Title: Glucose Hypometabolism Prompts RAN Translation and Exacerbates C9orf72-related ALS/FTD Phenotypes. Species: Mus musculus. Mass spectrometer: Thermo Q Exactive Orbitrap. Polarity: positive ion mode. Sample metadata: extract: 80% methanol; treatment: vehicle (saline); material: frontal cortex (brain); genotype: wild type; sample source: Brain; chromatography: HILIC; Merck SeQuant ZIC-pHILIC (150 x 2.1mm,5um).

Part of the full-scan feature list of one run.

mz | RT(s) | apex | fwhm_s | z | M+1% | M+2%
114.072 | 336 | 2.1e5 | 15 | - | - | -
228.231 | 336 | 5.4e4 | 74 | - | - | -
193.143 | 336 | 4.3e4 | 10 | - | - | -
143.125 | 336 | 2.8e4 | 16 | - | - | -
203.138 | 338 | 7.7e4 | 12 | - | - | -
114.053 | 338 | 7.6e4 | 14 | - | - | -
114.080 | 338 | 7.2e4 | 19 | - | - | -
301.185 | 338 | 4.1e4 | 9 | - | - | -
597.044 | 338 | 3.9e4 | 15 | - | - | -
208.127 | 338 | 3.0e4 | 23 | - | - | -
225.071 | 338 | 2.7e4 | 12 | - | - | -
114.071 | 339 | 3.3e5 | 14 | - | - | -
114.074 | 339 | 1.4e5 | 10 | - | - | -
199.122 | 339 | 1.2e5 | 30 | - | - | -
158.029 | 339 | 7.8e4 | 14 | - | - | -
148.042 | 339 | 7.6e4 | 8 | - | - | -
254.174 | 339 | 7.4e4 | 28 | - | - | -
179.125 | 339 | 6.0e4 | 20 | - | - | -
208.990 | 339 | 4.4e4 | 46 | - | - | -
211.126 | 339 | 4.0e4 | 9 | - | - | -
199.056 | 339 | 3.7e4 | 13 | - | - | -
106.049 | 339 | 3.4e4 | 15 | - | - | -
88.112 | 339 | 3.3e4 | 22 | - | - | -
158.081 | 339 | 3.0e4 | 10 | - | - | -
220.001 | 339 | 3.0e4 | 9 | - | - | -
294.036 | 339 | 2.9e4 | 8 | - | - | -
79.029 | 340 | 1.9e5 | 186 | - | - | -
289.046 | 340 | 7.9e4 | 10 | - | - | -
248.163 | 340 | 5.6e4 | 39 | - | - | -
173.116 | 340 | 5.4e4 | 9 | - | - | -
179.117 | 340 | 5.3e4 | 12 | - | - | -
265.079 | 340 | 4.5e4 | 5 | - | - | -
219.012 | 340 | 4.2e4 | 15 | - | - | -
231.144 | 340 | 3.6e4 | 10 | - | - | -
127.061 | 340 | 3.2e4 | 48 | - | - | -
104.070 | 342 | 3.7e5 | 9 | - | - | -
155.092 | 342 | 3.7e5 | 13 | - | - | -
177.074 | 342 | 3.3e5 | 15 | - | - | -
86.071 | 342 | 1.5e5 | 17 | - | - | -
186.091 | 342 | 1.3e5 | 18 | - | - | -
176.037 | 342 | 6.8e4 | 12 | - | - | -
206.991 | 342 | 5.9e4 | 74 | - | - | -
611.386 | 342 | 5.7e4 | 15 | - | - | -
218.050 | 342 | 4.0e4 | 13 | - | - | -
291.043 | 342 | 3.9e4 | 6 | - | - | -
253.060 | 342 | 3.0e4 | 12 | - | - | -
152.021 | 343 | 3.5e5 | 13 | - | - | -
170.096 | 343 | 3.0e5 | 26 | 1 | 16 | -
166.072 | 343 | 2.5e5 | 17 | 1 | 6 | -
146.111 | 343 | 1.2e5 | 10 | - | - | -
279.130 | 343 | 1.1e5 | 8 | - | - | -
87.044 | 343 | 1.1e5 | 17 | - | - | -
243.144 | 343 | 9.0e4 | 12 | - | - | -
217.014 | 343 | 7.1e4 | 17 | - | - | -
207.158 | 343 | 4.0e4 | 24 | - | - | -
139.017 | 343 | 3.5e4 | 19 | - | - | -
153.102 | 343 | 3.4e4 | 33 | - | - | -
154.020 | 343 | 3.4e4 | 9 | - | - | -
205.063 | 343 | 3.0e4 | 8 | - | - | -
240.032 | 344 | 3.6e4 | 12 | - | - | -
258.148 | 344 | 3.3e4 | 12 | - | - | -
157.169 | 344 | 2.8e4 | 24 | - | - | -
102.127 | 345 | 5.2e5 | 6 | - | - | -
178.122 | 345 | 4.1e5 | 27 | - | - | -
104.992 | 345 | 7.2e4 | 53 | - | - | -
159.064 | 345 | 4.1e4 | 12 | - | - | -
322.908 | 345 | 3.9e4 | 10 | - | - | -
710.445 | 345 | 3.7e4 | 9 | - | - | -
230.230 | 345 | 3.4e4 | 70 | - | - | -
175.111 | 345 | 2.9e4 | 28 | - | - | -
234.169 | 345 | 2.6e4 | 24 | - | - | -
218.126 | 347 | 1.1e5 | 8 | - | - | -
218.149 | 347 | 1.1e5 | 11 | - | - | -
218.152 | 347 | 4.7e4 | 15 | - | - | -
249.138 | 347 | 4.5e4 | 17 | - | - | -
169.133 | 347 | 3.3e4 | 25 | - | - | -
180.044 | 347 | 3.3e4 | 27 | - | - | -
118.065 | 347 | 3.1e4 | 17 | - | - | -
294.143 | 347 | 2.6e4 | 9 | - | - | -
150.127 | 347 | 2.6e4 | 8 | - | - | -
208.096 | 348 | 8.0e4 | 18 | - | - | -
440.069 | 348 | 4.3e4 | 14 | - | - | -
582.369 | 348 | 3.6e4 | 29 | - | - | -
189.138 | 348 | 2.9e4 | 14 | - | - | -
106.065 | 348 | 2.7e4 | 18 | - | - | -
130.122 | 349 | 5.0e5 | 17 | 1 | 9 | -
125.090 | 349 | 4.6e4 | 48 | - | - | -
150.091 | 352 | 4.6e5 | 18 | - | - | -
366.151 | 352 | 2.1e5 | 9 | 1 | 16 | -
163.123 | 352 | 7.0e4 | 27 | - | - | -
213.123 | 352 | 6.6e4 | 34 | - | - | -
381.161 | 352 | 6.2e4 | 8 | - | - | -
169.096 | 352 | 5.2e4 | 27 | - | - | -
311.021 | 352 | 4.8e4 | 11 | - | - | -
798.497 | 352 | 4.1e4 | 29 | - | - | -
339.140 | 352 | 3.9e4 | 8 | - | - | -
284.170 | 352 | 3.2e4 | 29 | - | - | -
119.060 | 352 | 2.9e4 | 57 | - | - | -
216.195 | 352 | 2.7e4 | 20 | - | - | -
289.039 | 353 | 3.2e5 | 18 | - | - | -
323.137 | 353 | 6.8e4 | 8 | - | - | -
291.048 | 353 | 4.0e4 | 6 | - | - | -
188.106 | 353 | 3.2e4 | 25 | - | - | -
115.122 | 353 | 3.1e4 | 22 | - | - | -
253.092 | 353 | 3.1e4 | 10 | - | - | -
159.091 | 353 | 2.9e4 | 19 | - | - | -
302.174 | 353 | 2.7e4 | 15 | - | - | -
216.170 | 354 | 1.6e5 | 10 | - | - | -
325.153 | 354 | 1.2e5 | 11 | - | - | -
275.074 | 354 | 1.1e5 | 10 | - | - | -
268.088 | 354 | 6.1e4 | 17 | - | - | -
242.151 | 354 | 4.8e4 | 14 | - | - | -
311.145 | 354 | 4.7e4 | 10 | - | - | -
160.169 | 354 | 4.4e4 | 24 | - | - | -
251.113 | 354 | 4.0e4 | 9 | - | - | -
215.117 | 354 | 2.9e4 | 28 | - | - | -
196.107 | 356 | 2.5e5 | 11 | 1 | 12 | -
103.086 | 356 | 7.7e4 | 29 | - | - | -
268.131 | 356 | 6.8e4 | 10 | - | - | -
153.138 | 356 | 5.6e4 | 23 | - | - | -
325.016 | 356 | 5.3e4 | 15 | - | - | -
555.090 | 356 | 5.0e4 | 15 | - | - | -
255.133 | 356 | 4.2e4 | 13 | - | - | -
125.070 | 357 | 3.7e5 | 28 | 1 | 9 | -
247.110 | 357 | 2.4e5 | 11 | 1 | 13 | -
148.096 | 357 | 2.3e5 | 18 | - | - | -
340.135 | 357 | 2.3e5 | 11 | 1 | 15 | -
134.081 | 357 | 1.4e5 | 13 | - | - | -
371.031 | 357 | 1.0e5 | 10 | - | - | -
533.108 | 357 | 8.3e4 | 11 | - | - | -
268.118 | 357 | 6.4e4 | 18 | - | - | -
305.013 | 357 | 5.5e4 | 18 | - | - | -
190.179 | 357 | 5.2e4 | 20 | - | - | -
226.081 | 357 | 4.8e4 | 10 | - | - | -
156.076 | 357 | 4.7e4 | 30 | - | - | -
268.091 | 357 | 4.7e4 | 15 | - | - | -
245.076 | 357 | 4.7e4 | 11 | - | - | -
241.166 | 357 | 4.6e4 | 15 | - | - | -
275.102 | 357 | 4.3e4 | 9 | - | - | -
204.122 | 357 | 4.3e4 | 18 | - | - | -
210.079 | 357 | 4.2e4 | 8 | - | - | -
384.070 | 357 | 4.2e4 | 18 | - | - | -
241.143 | 357 | 4.0e4 | 10 | - | - | -
478.145 | 357 | 3.7e4 | 10 | - | - | -
147.076 | 357 | 3.6e4 | 23 | - | - | -
623.085 | 357 | 3.5e4 | 5 | - | - | -
76.039 | 357 | 3.3e4 | 46 | - | - | -
175.118 | 357 | 2.7e4 | 11 | - | - | -
637.081 | 357 | 2.6e4 | 5 | - | - | -
144.982 | 358 | 3.7e5 | 46 | - | - | -
250.050 | 358 | 2.8e5 | 9 | 1 | 10 | 9
146.980 | 358 | 1.7e5 | 46 | - | - | -
479.190 | 358 | 1.5e5 | 11 | 1 | 23 | -
126.091 | 358 | 1.0e5 | 22 | - | - | -
334.142 | 358 | 9.4e4 | 10 | - | - | -
357.212 | 358 | 6.1e4 | 11 | - | - | -
113.034 | 358 | 5.1e4 | 15 | - | - | -
349.060 | 358 | 4.3e4 | 18 | - | - | -
239.138 | 358 | 4.1e4 | 24 | - | - | -
316.186 | 358 | 4.0e4 | 10 | - | - | -
267.057 | 358 | 3.4e4 | 8 | - | - | -
283.114 | 358 | 3.3e4 | 13 | - | - | -
232.061 | 358 | 3.1e4 | 6 | - | - | -
135.055 | 358 | 3.0e4 | 23 | - | - | -
181.133 | 358 | 2.9e4 | 55 | - | - | -
79.989 | 358 | 2.8e4 | 17 | - | - | -
231.133 | 358 | 2.7e4 | 23 | - | - | -
158.081 | 358 | 2.5e4 | 19 | - | - | -
189.123 | 359 | 2.8e5 | 11 | 1 | 8 | -
270.147 | 359 | 1.1e5 | 14 | - | - | -
132.076 | 359 | 4.6e4 | 20 | - | - | -
491.155 | 359 | 3.9e4 | 6 | - | - | -
184.107 | 359 | 3.1e4 | 23 | - | - | -
106.086 | 359 | 2.7e4 | 14 | - | - | -
95.060 | 361 | 5.8e5 | 161 | - | - | -
215.138 | 361 | 4.2e5 | 15 | 1 | 11 | -
190.107 | 361 | 8.7e4 | 19 | - | - | -
269.148 | 361 | 7.4e4 | 10 | - | - | -
469.173 | 361 | 3.3e4 | 14 | - | - | -
368.136 | 362 | 8.7e4 | 13 | - | - | -
298.113 | 362 | 8.3e4 | 11 | - | - | -
143.117 | 362 | 4.8e4 | 29 | - | - | -
152.081 | 362 | 3.1e4 | 22 | - | - | -
202.179 | 362 | 2.9e4 | 20 | - | - | -
127.111 | 362 | 2.8e4 | 20 | - | - | -
187.107 | 362 | 2.8e4 | 21 | - | - | -
198.127 | 362 | 2.5e4 | 60 | - | - | -
74.096 | 363 | 3.4e5 | 32 | - | - | -
215.069 | 363 | 1.6e5 | 10 | - | - | -
189.073 | 363 | 1.2e5 | 10 | - | - | -
148.111 | 363 | 1.1e5 | 20 | - | - | -
121.039 | 363 | 1.0e5 | 11 | - | - | -
231.169 | 363 | 1.0e5 | 15 | - | - | -
200.106 | 363 | 4.9e4 | 20 | - | - | -
194.084 | 363 | 4.3e4 | 23 | - | - | -
89.071 | 363 | 4.0e4 | 20 | - | - | -
160.096 | 363 | 3.5e4 | 22 | - | - | -
255.080 | 363 | 3.5e4 | 8 | - | - | -
325.161 | 363 | 3.3e4 | 5 | - | - | -
291.043 | 363 | 3.2e4 | 9 | - | - | -
